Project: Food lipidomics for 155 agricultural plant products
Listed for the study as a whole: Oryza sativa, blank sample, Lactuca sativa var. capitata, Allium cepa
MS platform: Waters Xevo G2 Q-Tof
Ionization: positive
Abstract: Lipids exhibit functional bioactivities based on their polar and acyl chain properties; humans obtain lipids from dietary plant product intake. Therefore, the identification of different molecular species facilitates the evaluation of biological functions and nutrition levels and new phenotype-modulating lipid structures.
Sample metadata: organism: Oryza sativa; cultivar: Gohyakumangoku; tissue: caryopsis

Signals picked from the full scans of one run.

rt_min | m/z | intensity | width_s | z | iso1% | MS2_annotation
3.75 | 423.326 | 1.4e4 | 4 | - | - |
3.76 | 716.525 | 3.5e3 | 5 | - | - |
3.79 | 633.451 | 6.4e3 | 3 | 1 | 36 |
3.79 | 595.433 | 1.9e3 | 3 | - | - |
3.80 | 340.356 | 6.4e3 | 3 | - | - |
3.80 | 956.634 | 4.9e3 | 6 | 1 | 66 |
3.80 | 962.591 | 2.1e3 | 2 | - | - |
3.81 | 228.197 | 2.4e3 | 37 | - | - |
3.83 | 835.531 | 7.5e3 | 6 | - | - |
3.83 | 366.372 | 6.1e3 | 5 | - | - |
3.83 | 742.538 | 3.9e3 | 6 | - | - |
3.84 | 852.560 | 3.3e4 | 5 | 1 | 43 | PI 34:2, C43H79O13P [M+NH4]+
3.84 | 780.554 | 2.7e4 | 5 | 1 | 47 | PC 36:5, C44H78NO8P [M+H]+
3.84 | 857.515 | 6.9e3 | 6 | 1 | 42 |
3.84 | 430.378 | 2.9e3 | 13 | - | - |
3.84 | 650.528 | 1.9e3 | 6 | - | - |
3.87 | 730.537 | 2.5e4 | 6 | 1 | 47 | PC 32:2, C40H76NO8P [M+H]+
3.89 | 792.563 | 4.9e3 | 4 | - | - |
3.89 | 420.321 | 1.9e3 | 14 | - | - |
3.91 | 427.378 | 3.3e4 | 6 | 1 | 30 |
3.91 | 444.404 | 1.4e4 | 6 | 1 | 32 | C26H54NO4+
3.91 | 878.574 | 1.0e4 | 5 | - | - | C45H85NO13P+
3.91 | 485.429 | 2.7e3 | 5 | - | - |
3.93 | 445.413 | 2.7e3 | 6 | - | - |
3.93 | 447.345 | 2.4e3 | 7 | 1 | 13 |
3.95 | 764.540 | 4.9e3 | 5 | 1 | 40 |
3.95 | 688.492 | 2.9e3 | 4 | - | - |
3.95 | 718.535 | 2.4e3 | 4 | - | - |
3.97 | 728.520 | 3.7e3 | 4 | 1 | 42 |
3.98 | 429.373 | 6.4e3 | 6 | - | - |
4.00 | 756.553 | 1.9e4 | 5 | 1 | 46 | PC 34:3, C42H78NO8P [M+H]+
4.00 | 963.602 | 8.0e3 | 4 | 1 | 54 |
4.00 | 279.162 | 2.4e3 | 28 | - | - |
4.00 | 723.520 | 2.3e3 | 5 | 1 | 30 |
4.02 | 958.646 | 1.0e4 | 4 | 1 | 42 |
4.02 | 423.326 | 2.8e3 | 4 | - | - |
4.04 | 706.536 | 9.2e3 | 4 | - | - |
4.04 | 804.549 | 5.0e3 | 9 | 1 | 52 |
4.04 | 445.367 | 3.1e3 | 6 | - | - |
4.05 | 782.569 | 3.6e5 | 6 | 1 | 50 |
4.05 | 854.575 | 2.4e4 | 4 | 1 | 47 | PI 34:1, C43H81O13P [M+NH4]+
4.05 | 837.544 | 7.8e3 | 3 | - | - |
4.05 | 838.562 | 3.7e3 | 3 | - | - |
4.05 | 707.548 | 3.1e3 | 8 | - | - |
4.05 | 840.621 | 2.8e3 | 4 | - | - |
4.07 | 744.545 | 2.1e3 | 9 | 1 | 63 |
4.11 | 732.553 | 6.0e4 | 6 | 1 | 45 |
4.11 | 794.577 | 5.3e3 | 4 | - | - |
4.11 | 227.125 | 1.8e3 | 7 | - | - |
4.13 | 740.523 | 3.6e4 | 4 | 1 | 50 | PE 36:4, C41H74NO8P [M+H]+
4.13 | 880.589 | 6.9e3 | 7 | 1 | 54 |
4.13 | 704.520 | 5.0e3 | 6 | - | - |
4.13 | 762.502 | 3.2e3 | 4 | - | - |
4.15 | 786.575 | 4.4e3 | 11 | - | - |
4.15 | 650.537 | 3.0e3 | 11 | 1 | 49 |
4.17 | 766.557 | 7.6e3 | 5 | 1 | 38 |
4.17 | 633.451 | 6.0e3 | 5 | - | - |
4.17 | 730.534 | 5.3e3 | 7 | - | - |
4.20 | 934.642 | 9.5e3 | 7 | 1 | 51 |
4.20 | 939.601 | 6.3e3 | 4 | 1 | 55 |
4.20 | 690.509 | 4.4e3 | 7 | - | - |
4.22 | 816.621 | 3.9e3 | 7 | - | - |
4.22 | 409.381 | 1.9e3 | 6 | - | - |
4.23 | 758.567 | 4.0e5 | 7 | 1 | 48 | PC 34:2, C42H80NO8P [M+H]+
4.23 | 780.549 | 1.0e4 | 9 | 1 | 41 | C42H80NNaO8P+
4.23 | 399.361 | 9.1e3 | 5 | 1 | 24 |
4.23 | 560.502 | 5.0e3 | 5 | 1 | 40 |
4.23 | 796.522 | 2.7e3 | 3 | - | - |
4.27 | 960.661 | 5.9e3 | 6 | 1 | 51 |
4.27 | 742.582 | 4.4e3 | 3 | 1 | 42 |
4.29 | 806.563 | 1.5e4 | 8 | 1 | 47 |
4.29 | 411.362 | 5.6e3 | 5 | - | - |
4.29 | 746.569 | 2.5e3 | 7 | - | - |
4.31 | 784.583 | 7.8e5 | 7 | 1 | 47 |
4.31 | 716.521 | 5.7e4 | 6 | 1 | 45 | PE 34:2, C39H74NO8P [M+H]+
4.31 | 843.642 | 4.1e3 | 7 | 1 | 26 |
4.31 | 822.537 | 3.4e3 | 7 | 1 | 52 |
4.34 | 796.592 | 8.9e3 | 6 | - | - |
4.34 | 738.497 | 2.9e3 | 10 | - | - |
4.37 | 706.539 | 8.0e3 | 4 | - | - |
4.38 | 742.537 | 5.4e4 | 6 | 1 | 44 | PE 36:3, C41H76NO8P [M+H]+
4.38 | 764.520 | 4.2e3 | 6 | 1 | 59 |
4.38 | 652.549 | 2.8e3 | 11 | - | - |
4.38 | 557.528 | 2.5e3 | 6 | - | - |
4.41 | 734.568 | 2.2e4 | 7 | 1 | 47 |
4.41 | 413.378 | 2.1e4 | 6 | - | - |
4.44 | 772.587 | 9.3e3 | 9 | 1 | 54 |
4.44 | 732.549 | 6.5e3 | 8 | 1 | 44 |
4.44 | 777.546 | 3.4e3 | 9 | - | - |
4.49 | 760.583 | 7.3e5 | 7 | 1 | 45 | C42H82NO8P [M+H]+
4.49 | 782.563 | 1.5e4 | 7 | 1 | 43 |
4.51 | 430.379 | 1.7e4 | 7 | 1 | 32 |
4.51 | 429.374 | 9.6e3 | 7 | - | - |
4.51 | 818.632 | 6.0e3 | 7 | - | - |
4.55 | 809.583 | 5.6e3 | 7 | 1 | 33 |
4.55 | 787.500 | 3.4e3 | 6 | - | - |
4.58 | 786.597 | 6.4e5 | 7 | 1 | 48 | C44H85NO8P+
4.58 | 718.535 | 3.5e4 | 7 | 1 | 42 | PE 34:1, C39H76NO8P [M+H]+
4.58 | 844.649 | 5.5e3 | 6 | 1 | 47 |
4.58 | 824.554 | 4.3e3 | 7 | - | - |
